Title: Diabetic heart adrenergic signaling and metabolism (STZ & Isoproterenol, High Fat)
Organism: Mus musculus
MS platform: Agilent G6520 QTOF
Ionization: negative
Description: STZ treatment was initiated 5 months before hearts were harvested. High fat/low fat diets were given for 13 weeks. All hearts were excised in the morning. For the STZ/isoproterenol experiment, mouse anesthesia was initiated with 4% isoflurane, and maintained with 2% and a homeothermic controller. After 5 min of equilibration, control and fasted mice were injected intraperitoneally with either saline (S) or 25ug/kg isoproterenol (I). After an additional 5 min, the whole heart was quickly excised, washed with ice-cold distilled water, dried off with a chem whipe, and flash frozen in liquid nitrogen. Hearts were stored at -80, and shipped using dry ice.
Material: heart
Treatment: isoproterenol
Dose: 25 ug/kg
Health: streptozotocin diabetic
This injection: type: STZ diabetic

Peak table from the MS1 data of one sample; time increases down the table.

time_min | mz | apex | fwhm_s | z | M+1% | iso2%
26.64 | 707.342 | 7.8e2 | 10 | - | - | -
26.66 | 459.295 | 1.2e3 | 38 | - | - | -
26.66 | 382.544 | 1.1e3 | 13 | - | - | -
26.66 | 268.895 | 1.0e3 | 20 | - | - | -
26.66 | 739.363 | 8.2e2 | 7 | - | - | -
26.66 | 659.340 | 7.8e2 | 12 | - | - | -
26.68 | 487.272 | 2.2e3 | 47 | - | - | -
26.68 | 663.342 | 1.1e3 | 20 | - | - | -
26.68 | 463.258 | 1.1e3 | 18 | - | - | -
26.68 | 701.358 | 1.0e3 | 23 | - | - | -
26.68 | 754.355 | 9.5e2 | 8 | - | - | -
26.68 | 791.374 | 9.1e2 | 26 | - | - | -
26.68 | 685.348 | 8.7e2 | 7 | - | - | -
26.68 | 675.345 | 8.4e2 | 26 | 1 | 69 | -
26.68 | 488.269 | 8.0e2 | 8 | - | - | -
26.68 | 209.929 | 8.0e2 | 41 | - | - | -
26.68 | 709.340 | 8.0e2 | 14 | - | - | -
26.68 | 729.350 | 8.0e2 | 11 | - | - | -
26.68 | 765.389 | 7.9e2 | 11 | - | - | -
26.69 | 607.365 | 1.5e3 | 17 | - | - | -
26.69 | 617.331 | 1.5e3 | 24 | - | - | -
26.69 | 416.260 | 1.4e3 | 32 | - | - | -
26.69 | 697.338 | 1.1e3 | 24 | 1 | 72 | -
26.69 | 134.890 | 9.9e2 | 26 | - | - | -
26.69 | 689.342 | 9.0e2 | 21 | - | - | -
26.69 | 755.387 | 8.8e2 | 10 | 1 | 63 | 77
26.69 | 174.054 | 8.7e2 | 43 | - | - | -
26.71 | 210.925 | 3.2e3 | 122 | - | - | -
26.71 | 196.898 | 1.8e3 | 96 | - | - | -
26.71 | 617.339 | 1.4e3 | 16 | - | - | -
26.71 | 673.352 | 1.4e3 | 26 | - | - | -
26.71 | 755.376 | 9.8e2 | 10 | - | - | -
26.71 | 618.328 | 9.8e2 | 7 | - | - | -
26.71 | 727.357 | 9.2e2 | 28 | - | - | -
26.71 | 275.213 | 8.0e2 | 21 | - | - | -
26.71 | 408.272 | 7.9e2 | 17 | - | - | -
26.73 | 258.981 | 3.2e3 | 9 | - | - | -
26.73 | 449.278 | 1.5e3 | 18 | - | - | -
26.73 | 643.346 | 1.2e3 | 22 | - | - | -
26.73 | 619.326 | 8.7e2 | 16 | - | - | -
26.74 | 214.908 | 2.2e3 | 124 | - | - | -
26.74 | 489.272 | 1.5e3 | 29 | - | - | -
26.74 | 591.315 | 1.4e3 | 13 | - | - | -
26.74 | 635.343 | 1.3e3 | 17 | - | - | -
26.74 | 601.309 | 1.2e3 | 9 | - | - | -
26.74 | 753.359 | 1.0e3 | 24 | - | - | -
26.74 | 609.336 | 9.1e2 | 9 | - | - | -
26.76 | 476.306 | 8.4e2 | 10 | - | - | -
26.76 | 674.348 | 7.8e2 | 17 | - | - | -
26.76 | 729.358 | 7.8e2 | 5 | - | - | -
26.78 | 433.284 | 3.5e3 | 33 | 1 | 35 | -
26.78 | 461.268 | 1.9e3 | 44 | - | - | -
26.78 | 407.269 | 1.9e3 | 54 | - | - | -
26.78 | 699.363 | 1.7e3 | 20 | - | - | -
26.78 | 247.036 | 1.1e3 | 22 | - | - | -
26.78 | 515.272 | 9.8e2 | 15 | - | - | -
26.79 | 475.287 | 1.1e3 | 44 | - | - | -
26.81 | 581.351 | 1.2e3 | 37 | 1 | 45 | -
26.81 | 432.255 | 1.2e3 | 13 | - | - | -
26.81 | 503.266 | 1.2e3 | 44 | - | - | -
26.81 | 435.267 | 1.0e3 | 19 | - | - | -
26.81 | 737.348 | 8.0e2 | 22 | - | - | -
26.83 | 326.024 | 1.9e3 | 12 | - | - | -
26.83 | 449.275 | 1.6e3 | 8 | - | - | -
26.83 | 242.169 | 1.1e3 | 14 | - | - | -
26.83 | 403.008 | 9.9e2 | 6 | - | - | -
26.83 | 645.335 | 9.1e2 | 27 | - | - | -
26.83 | 314.897 | 8.9e2 | 33 | - | - | -
26.83 | 517.267 | 8.4e2 | 20 | - | - | -
26.84 | 565.262 | 3.2e3 | 9 | - | - | -
26.84 | 157.118 | 2.0e3 | 11 | - | - | -
26.84 | 447.266 | 1.6e3 | 35 | - | - | -
26.84 | 116.957 | 1.2e3 | 17 | - | - | -
26.84 | 309.095 | 9.9e2 | 21 | - | - | -
26.84 | 330.910 | 8.9e2 | 16 | - | - | -
26.84 | 311.898 | 8.3e2 | 37 | - | - | -
26.86 | 473.275 | 1.3e3 | 12 | - | - | -
26.86 | 592.297 | 1.1e3 | 6 | - | - | -
26.86 | 390.243 | 1.1e3 | 40 | - | - | -
26.86 | 463.264 | 1.1e3 | 13 | - | - | -
26.86 | 230.978 | 8.4e2 | 16 | - | - | -
26.88 | 383.060 | 1.1e3 | 8 | - | - | -
26.88 | 501.254 | 9.5e2 | 16 | - | - | -
26.88 | 428.999 | 9.4e2 | 9 | - | - | -
26.88 | 447.006 | 8.9e2 | 10 | - | - | -
26.89 | 679.207 | 1.8e3 | 7 | 1 | 54 | 58
26.89 | 563.104 | 1.2e3 | 8 | - | - | -
26.89 | 393.022 | 1.0e3 | 11 | - | - | -
26.89 | 509.122 | 1.0e3 | 5 | - | - | -
26.91 | 673.345 | 1.3e3 | 21 | - | - | -
26.91 | 346.060 | 8.4e2 | 11 | - | - | -
26.91 | 452.987 | 7.9e2 | 10 | - | - | -
26.93 | 611.305 | 1.4e3 | 12 | 1 | 39 | -
26.93 | 938.980 | 1.1e3 | 271 | - | - | -
26.94 | 435.272 | 9.2e2 | 18 | - | - | -
26.94 | 400.048 | 8.7e2 | 7 | - | - | -
26.96 | 280.976 | 1.1e3 | 12 | - | - | -
26.96 | 699.356 | 9.2e2 | 6 | - | - | -
26.96 | 120.034 | 7.8e2 | 111 | - | - | -
26.98 | 637.319 | 2.3e3 | 13 | 1 | 45 | -
26.98 | 171.132 | 1.9e3 | 15 | - | - | -
26.98 | 432.252 | 9.6e2 | 12 | - | - | -
26.99 | 399.042 | 2.8e3 | 15 | 1 | 31 | 55
26.99 | 381.196 | 1.6e3 | 10 | - | - | -
27.01 | 567.274 | 4.2e3 | 11 | 1 | 37 | 13
27.01 | 399.045 | 2.6e3 | 16 | 1 | 35 | 61
27.01 | 607.364 | 8.8e2 | 12 | - | - | -
27.01 | 332.850 | 8.7e2 | 23 | - | - | -
27.03 | 479.290 | 1.0e3 | 24 | - | - | -
27.04 | 380.966 | 2.6e3 | 8 | - | - | -
27.04 | 444.963 | 1.3e3 | 8 | - | - | -
27.06 | 593.292 | 2.3e3 | 21 | - | - | -
27.06 | 617.300 | 1.4e3 | 6 | - | - | -
27.06 | 667.309 | 1.0e3 | 14 | - | - | -
27.06 | 247.039 | 7.9e2 | 36 | - | - | -
27.08 | 430.964 | 3.5e3 | 8 | - | - | -
27.08 | 444.967 | 1.1e3 | 8 | - | - | -
27.08 | 330.908 | 8.1e2 | 14 | - | - | -
27.09 | 494.958 | 1.4e3 | 10 | - | - | -
27.09 | 268.894 | 9.4e2 | 15 | - | - | -
27.11 | 480.959 | 2.5e3 | 9 | - | - | -
27.11 | 603.946 | 1.7e3 | 228 | - | - | -
27.11 | 423.034 | 1.2e3 | 14 | - | - | -
27.11 | 253.210 | 8.1e2 | 32 | - | - | -
27.13 | 433.273 | 2.2e3 | 8 | - | - | -
27.13 | 544.952 | 1.3e3 | 8 | - | - | -
27.14 | 116.956 | 1.1e3 | 11 | - | - | -
27.14 | 199.164 | 1.1e3 | 15 | - | - | -
27.14 | 259.917 | 1.0e3 | 7 | - | - | -
27.14 | 995.988 | 7.8e2 | 74 | - | - | -
27.17 | 530.957 | 9.0e2 | 9 | - | - | -
27.17 | 594.946 | 7.8e2 | 8 | - | - | -
27.17 | 310.892 | 7.8e2 | 11 | - | - | -
27.19 | 639.330 | 1.9e3 | 12 | - | - | -
27.19 | 277.209 | 9.6e2 | 18 | - | - | -
27.19 | 247.035 | 9.1e2 | 11 | - | - | -
27.19 | 213.179 | 8.0e2 | 8 | - | - | -
27.21 | 259.914 | 1.4e3 | 66 | - | - | -
27.21 | 489.272 | 8.4e2 | 21 | - | - | -
27.24 | 520.100 | 3.9e3 | 23 | - | - | -
27.24 | 194.904 | 2.6e3 | 33 | - | - | -
27.24 | 309.164 | 1.5e3 | 9 | - | - | -
27.24 | 297.145 | 1.3e3 | 10 | - | - | -
27.24 | 353.191 | 1.2e3 | 8 | - | - | -
27.26 | 557.442 | 8.6e2 | 18 | 1 | 44 | -
27.27 | 227.195 | 4.0e3 | 10 | - | - | -
27.27 | 523.091 | 8.8e2 | 14 | - | - | -
27.27 | 385.055 | 8.3e2 | 13 | - | - | -
27.29 | 595.305 | 3.7e3 | 14 | 1 | 32 | 20
27.29 | 174.054 | 8.3e2 | 29 | - | - | -
27.29 | 323.179 | 8.2e2 | 14 | - | - | -
27.29 | 480.292 | 8.1e2 | 17 | - | - | -
27.29 | 312.161 | 8.0e2 | 6 | - | - | -
27.31 | 522.098 | 1.8e3 | 23 | - | - | -
27.31 | 306.071 | 1.2e3 | 11 | - | - | -
27.32 | 327.224 | 1.8e3 | 21 | - | - | -
27.32 | 565.045 | 8.0e2 | 9 | - | - | -
27.34 | 311.159 | 3.8e3 | 10 | - | - | -
27.34 | 359.109 | 3.4e3 | 11 | 1 | 32 | -
27.34 | 241.210 | 3.4e3 | 9 | - | - | -
27.34 | 557.446 | 9.1e2 | 19 | - | - | -
27.34 | 349.194 | 8.4e2 | 7 | - | - | -
27.34 | 468.113 | 8.0e2 | 14 | - | - | -
27.36 | 435.253 | 1.3e3 | 19 | - | - | -
27.37 | 828.972 | 2.0e3 | 123 | - | - | -
27.37 | 116.955 | 1.4e3 | 7 | - | - | -
27.37 | 381.222 | 1.2e3 | 9 | - | - | -
27.37 | 303.223 | 1.0e3 | 23 | - | - | -
27.39 | 337.200 | 1.4e3 | 8 | - | - | -
27.39 | 171.097 | 8.5e2 | 31 | - | - | -
27.39 | 329.245 | 8.2e2 | 13 | - | - | -
27.41 | 569.082 | 9.3e2 | 14 | 1 | 54 | -
27.42 | 307.188 | 1.5e3 | 11 | - | - | -
27.42 | 599.306 | 1.4e3 | 16 | - | - | -
27.42 | 581.351 | 8.0e2 | 28 | - | - | -
27.44 | 463.109 | 1.3e3 | 9 | - | - | -
27.46 | 579.066 | 2.5e3 | 15 | 1 | 45 | 68
27.46 | 427.128 | 2.2e3 | 10 | 1 | 37 | -
27.46 | 485.073 | 1.8e3 | 15 | - | - | -
27.46 | 593.117 | 1.4e3 | 16 | 1 | 48 | -
27.46 | 487.272 | 1.2e3 | 17 | - | - | -
27.46 | 351.210 | 1.0e3 | 11 | - | - | -
27.46 | 539.128 | 9.5e2 | 17 | - | - | -
27.46 | 156.940 | 8.5e2 | 6 | - | - | -
27.46 | 247.037 | 8.1e2 | 7 | - | - | -
27.46 | 463.274 | 7.9e2 | 11 | - | - | -
27.47 | 339.192 | 2.2e3 | 11 | 1 | 19 | -
27.47 | 116.959 | 1.1e3 | 20 | - | - | -
27.47 | 524.276 | 9.5e2 | 21 | - | - | -
27.47 | 485.242 | 8.0e2 | 11 | 2 | 44 | -
27.49 | 487.072 | 2.0e3 | 17 | - | - | -
27.49 | 269.242 | 1.8e3 | 13 | 1 | 29 | -
27.49 | 321.202 | 1.5e3 | 14 | - | - | -
27.51 | 395.241 | 1.1e3 | 9 | - | - | -
27.52 | 208.064 | 7.9e2 | 13 | - | - | -
27.54 | 473.268 | 8.2e2 | 13 | - | - | -
27.56 | 211.072 | 1.2e3 | 15 | - | - | -
27.56 | 176.040 | 1.1e3 | 64 | - | - | -
27.56 | 332.853 | 8.5e2 | 15 | - | - | -
27.57 | 971.485 | 1.7e3 | 24 | - | - | -
27.57 | 480.957 | 8.2e2 | 15 | - | - | -
27.59 | 247.040 | 7.9e2 | 12 | - | - | -
27.61 | 393.233 | 8.9e2 | 18 | - | - | -
27.62 | 194.903 | 3.2e3 | 27 | - | - | -
27.62 | 766.523 | 8.6e2 | 19 | - | - | -
27.64 | 972.487 | 9.3e2 | 27 | - | - | -
27.66 | 558.048 | 1.1e3 | 18 | - | - | -
27.69 | 306.069 | 1.1e3 | 33 | - | - | -
27.69 | 461.260 | 1.0e3 | 11 | - | - | -
27.71 | 437.257 | 2.0e3 | 25 | - | - | -
27.71 | 559.460 | 1.5e3 | 38 | - | - | -
27.71 | 653.082 | 1.0e3 | 20 | - | - | -
27.71 | 314.900 | 9.2e2 | 6 | - | - | -
27.72 | 234.915 | 1.3e3 | 8 | - | - | -
27.72 | 156.943 | 8.1e2 | 31 | - | - | -
27.74 | 171.129 | 9.4e2 | 15 | - | - | -
27.74 | 635.339 | 8.7e2 | 7 | - | - | -
27.76 | 407.268 | 1.0e3 | 9 | - | - | -
27.76 | 260.913 | 7.8e2 | 67 | - | - | -
27.77 | 461.251 | 1.5e3 | 11 | - | - | -
27.79 | 247.041 | 8.3e2 | 18 | - | - | -
27.80 | 479.163 | 4.0e3 | 16 | 1 | 43 | -
27.82 | 857.490 | 8.6e2 | 34 | 1 | 43 | -
27.84 | 447.261 | 8.2e2 | 19 | - | - | -
27.85 | 923.485 | 3.1e3 | 23 | 1 | 58 | -
27.85 | 779.466 | 1.8e3 | 14 | - | - | -
27.85 | 173.950 | 8.1e2 | 18 | - | - | -
27.89 | 234.916 | 1.2e3 | 31 | - | - | -
27.90 | 897.575 | 9.3e2 | 20 | - | - | -
27.90 | 661.184 | 7.8e2 | 30 | - | - | -
27.92 | 886.531 | 3.9e3 | 70 | - | - | -
27.92 | 856.493 | 1.3e3 | 53 | - | - | -
27.94 | 461.249 | 1.2e3 | 9 | - | - | -
27.94 | 561.475 | 7.9e2 | 53 | - | - | -
27.97 | 327.223 | 9.8e2 | 26 | - | - | -
27.97 | 465.281 | 8.4e2 | 23 | - | - | -
27.97 | 275.099 | 8.4e2 | 78 | - | - | -
27.97 | 637.338 | 8.2e2 | 9 | - | - | -
27.99 | 863.536 | 4.2e3 | 58 | - | - | -
27.99 | 519.097 | 2.4e3 | 95 | - | - | -
27.99 | 292.882 | 8.1e2 | 22 | - | - | -
28.00 | 577.119 | 1.2e3 | 10 | - | - | -
28.02 | 480.293 | 9.8e2 | 14 | - | - | -
28.04 | 575.103 | 1.0e3 | 19 | - | - | -
28.04 | 579.121 | 9.8e2 | 22 | - | - | -
28.04 | 872.538 | 8.2e2 | 27 | - | - | -
28.05 | 579.128 | 9.1e2 | 9 | - | - | -
28.05 | 146.023 | 8.6e2 | 33 | - | - | -
28.07 | 194.903 | 2.7e3 | 37 | - | - | -
28.09 | 577.124 | 1.5e3 | 21 | - | - | -
28.09 | 195.902 | 8.6e2 | 27 | - | - | -
28.10 | 766.519 | 1.3e3 | 27 | 1 | 61 | -
28.10 | 233.918 | 9.0e2 | 17 | - | - | -
28.12 | 198.948 | 1.7e3 | 109 | - | - | -
28.12 | 592.341 | 8.8e2 | 8 | - | - | -
28.14 | 775.132 | 2.4e3 | 25 | 1 | 42 | -
28.14 | 293.170 | 1.0e3 | 35 | - | - | -
28.15 | 591.151 | 1.2e3 | 21 | - | - | -
28.15 | 248.969 | 1.2e3 | 6 | - | - | -
28.15 | 241.209 | 8.2e2 | 25 | - | - | -
28.17 | 773.134 | 2.7e3 | 29 | - | - | -
28.19 | 330.969 | 9.6e2 | 18 | - | - | -
28.20 | 959.952 | 1.2e3 | 150 | - | - | -
28.20 | 765.502 | 1.1e3 | 19 | - | - | -
28.20 | 433.282 | 8.1e2 | 67 | - | - | -
28.22 | 553.178 | 1.1e3 | 13 | 1 | 47 | -
28.24 | 780.470 | 1.1e3 | 9 | - | - | -
28.25 | 742.521 | 3.0e3 | 160 | 1 | 54 | -
28.25 | 912.546 | 1.6e3 | 79 | - | - | -
28.25 | 791.560 | 8.9e2 | 7 | - | - | -
28.27 | 774.137 | 1.7e3 | 29 | - | - | -
28.29 | 589.156 | 1.8e3 | 23 | 1 | 56 | -
28.29 | 804.530 | 1.1e3 | 167 | - | - | -
28.29 | 682.142 | 9.5e2 | 33 | - | - | -
28.29 | 769.466 | 8.7e2 | 22 | - | - | -
28.34 | 173.952 | 9.4e2 | 33 | - | - | -
28.35 | 312.902 | 9.2e2 | 29 | - | - | -
28.35 | 285.089 | 8.2e2 | 23 | - | - | -
28.35 | 958.215 | 8.0e2 | 10 | - | - | -
28.37 | 802.519 | 9.2e2 | 23 | - | - | -
28.39 | 680.143 | 9.6e2 | 40 | - | - | -
28.39 | 925.506 | 8.9e2 | 28 | - | - | -
28.40 | 233.040 | 8.5e2 | 10 | - | - | -
28.42 | 332.260 | 1.4e3 | 73 | - | - | -
28.43 | 681.140 | 1.8e3 | 33 | - | - | -
28.43 | 850.530 | 8.5e2 | 50 | - | - | -
28.45 | 679.141 | 1.6e3 | 41 | - | - | -
28.45 | 791.558 | 9.8e2 | 7 | - | - | -
28.45 | 463.133 | 8.3e2 | 21 | - | - | -
28.47 | 890.547 | 2.4e3 | 82 | - | - | -
28.47 | 820.506 | 1.1e3 | 16 | - | - | -
28.47 | 286.905 | 1.1e3 | 30 | - | - | -
28.47 | 392.279 | 9.3e2 | 23 | - | - | -
28.48 | 820.517 | 1.2e3 | 36 | - | - | -
28.48 | 693.956 | 9.6e2 | 126 | - | - | -
28.53 | 911.543 | 2.6e3 | 84 | - | - | -
28.53 | 775.514 | 1.4e3 | 115 | - | - | -
28.55 | 838.528 | 1.9e3 | 74 | - | - | -
28.55 | 406.151 | 1.0e3 | 21 | - | - | -
28.57 | 805.508 | 8.1e2 | 10 | - | - | -
28.60 | 248.965 | 1.3e3 | 22 | - | - | -
28.60 | 247.037 | 1.1e3 | 7 | - | - | -
28.60 | 701.465 | 7.9e2 | 50 | 1 | 61 | -
28.62 | 1189.731 | 1.3e3 | 68 | - | - | -
28.62 | 316.874 | 7.9e2 | 58 | - | - | -
28.63 | 520.099 | 1.1e3 | 53 | - | - | -
28.63 | 872.533 | 1.1e3 | 20 | - | - | -
28.65 | 194.909 | 1.4e3 | 9 | - | - | -
28.65 | 802.517 | 1.1e3 | 64 | - | - | -
28.65 | 325.022 | 1.1e3 | 70 | - | - | -
28.65 | 663.174 | 9.0e2 | 23 | - | - | -
28.67 | 697.157 | 3.8e3 | 33 | - | - | -
28.67 | 696.161 | 3.5e3 | 33 | - | - | -
28.67 | 1188.723 | 1.8e3 | 98 | - | - | -
28.67 | 766.520 | 1.3e3 | 144 | - | - | -
28.68 | 367.234 | 3.2e3 | 44 | 1 | 30 | 40
28.68 | 700.472 | 9.4e2 | 4 | - | - | -
28.72 | 1186.709 | 3.3e3 | 90 | - | - | -
28.72 | 391.278 | 3.2e3 | 74 | 1 | 32 | -
28.72 | 171.097 | 8.3e2 | 23 | - | - | -
28.73 | 698.158 | 1.6e3 | 35 | - | - | -
28.75 | 661.184 | 1.2e3 | 21 | - | - | -
28.75 | 723.482 | 7.9e2 | 73 | - | - | -
28.77 | 709.210 | 1.9e3 | 42 | - | - | -
28.77 | 660.184 | 1.7e3 | 36 | - | - | -
28.77 | 443.228 | 9.4e2 | 36 | - | - | -
28.78 | 699.462 | 1.8e3 | 88 | - | - | -
28.78 | 907.241 | 9.9e2 | 30 | 1 | 72 | -
28.78 | 233.037 | 8.3e2 | 42 | - | - | -
28.80 | 711.209 | 1.4e3 | 35 | - | - | -
28.80 | 392.279 | 1.1e3 | 13 | - | - | -
28.80 | 846.506 | 8.9e2 | 17 | - | - | -
28.82 | 247.036 | 1.2e3 | 31 | - | - | -
28.82 | 791.560 | 1.0e3 | 11 | - | - | -
28.82 | 699.155 | 9.1e2 | 36 | - | - | -
28.83 | 1187.718 | 3.3e3 | 85 | - | - | -
28.83 | 259.913 | 1.1e3 | 54 | - | - | -
28.85 | 659.182 | 3.4e3 | 27 | - | - | -
28.85 | 520.099 | 9.0e2 | 55 | - | - | -
28.85 | 913.549 | 8.6e2 | 51 | - | - | -
28.87 | 853.255 | 8.8e2 | 34 | 1 | 73 | -
28.88 | 260.912 | 8.2e2 | 33 | - | - | -
28.90 | 710.212 | 1.4e3 | 26 | - | - | -
28.90 | 673.236 | 1.3e3 | 22 | 1 | 69 | 26
28.90 | 247.041 | 1.1e3 | 13 | - | - | -
28.92 | 700.472 | 7.8e2 | 16 | - | - | -
28.95 | 828.972 | 1.6e3 | 20 | 1 | 24 | -
28.95 | 751.526 | 8.4e2 | 10 | - | - | -
28.95 | 889.226 | 8.1e2 | 31 | - | - | -
28.95 | 280.975 | 8.1e2 | 47 | - | - | -
28.98 | 262.996 | 1.1e3 | 14 | - | - | -
29.02 | 136.932 | 1.4e3 | 96 | - | - | -
29.02 | 777.449 | 8.2e2 | 8 | - | - | -
29.02 | 801.455 | 8.0e2 | 20 | - | - | -
29.02 | 785.468 | 7.9e2 | 12 | - | - | -
29.03 | 887.803 | 8.4e2 | 10 | - | - | -
29.07 | 777.456 | 9.6e2 | 26 | - | - | -
29.07 | 285.090 | 8.8e2 | 11 | - | - | -
29.08 | 791.549 | 1.3e3 | 38 | - | - | -
29.08 | 265.138 | 1.1e3 | 10 | - | - | -
29.08 | 769.465 | 9.5e2 | 41 | - | - | -
29.08 | 789.970 | 8.6e2 | 73 | - | - | -
29.13 | 820.500 | 1.2e3 | 14 | - | - | -
29.13 | 711.923 | 8.2e2 | 97 | - | - | -
29.15 | 282.244 | 8.7e2 | 19 | - | - | -
29.15 | 778.504 | 8.1e2 | 10 | - | - | -
29.16 | 769.476 | 8.5e2 | 9 | - | - | -
29.18 | 262.998 | 1.0e3 | 12 | - | - | -
29.21 | 336.891 | 1.0e3 | 33 | - | - | -
29.21 | 693.954 | 8.3e2 | 23 | - | - | -
29.23 | 751.525 | 8.7e2 | 28 | - | - | -
29.26 | 592.347 | 1.4e3 | 168 | - | - | -
29.26 | 285.091 | 9.3e2 | 21 | - | - | -
29.26 | 259.912 | 8.7e2 | 14 | - | - | -
29.30 | 846.493 | 1.0e3 | 16 | - | - | -
29.31 | 805.499 | 8.5e2 | 28 | - | - | -
29.33 | 700.484 | 8.2e2 | 8 | - | - | -
29.35 | 821.453 | 8.3e2 | 24 | - | - | -
29.35 | 138.936 | 8.3e2 | 24 | - | - | -
29.38 | 791.552 | 1.5e3 | 13 | - | - | -
29.40 | 248.966 | 1.4e3 | 52 | - | - | -
29.41 | 289.050 | 1.2e3 | 62 | - | - | -
29.41 | 275.098 | 1.1e3 | 50 | - | - | -
29.46 | 592.851 | 1.0e3 | 117 | 1 | 45 | -
29.46 | 259.914 | 8.4e2 | 87 | - | - | -
29.48 | 693.955 | 8.8e2 | 95 | - | - | -
29.51 | 422.219 | 9.6e2 | 104 | - | - | -
29.55 | 828.969 | 1.4e3 | 31 | - | - | -
29.55 | 146.023 | 1.1e3 | 185 | - | - | -
29.55 | 821.445 | 1.0e3 | 9 | - | - | -
29.56 | 848.524 | 3.0e3 | 135 | 1 | 60 | -
29.56 | 765.504 | 2.2e3 | 48 | - | - | -
29.56 | 700.481 | 9.0e2 | 17 | - | - | -
29.58 | 825.526 | 1.2e3 | 49 | - | - | -
29.60 | 329.278 | 2.5e3 | 58 | 1 | 32 | -
29.60 | 521.097 | 8.3e2 | 20 | - | - | -
29.61 | 442.126 | 1.1e3 | 24 | - | - | -
29.63 | 389.298 | 1.4e3 | 75 | 1 | 42 | -
29.65 | 644.487 | 1.4e3 | 103 | - | - | -
29.65 | 834.531 | 1.3e3 | 15 | - | - | -
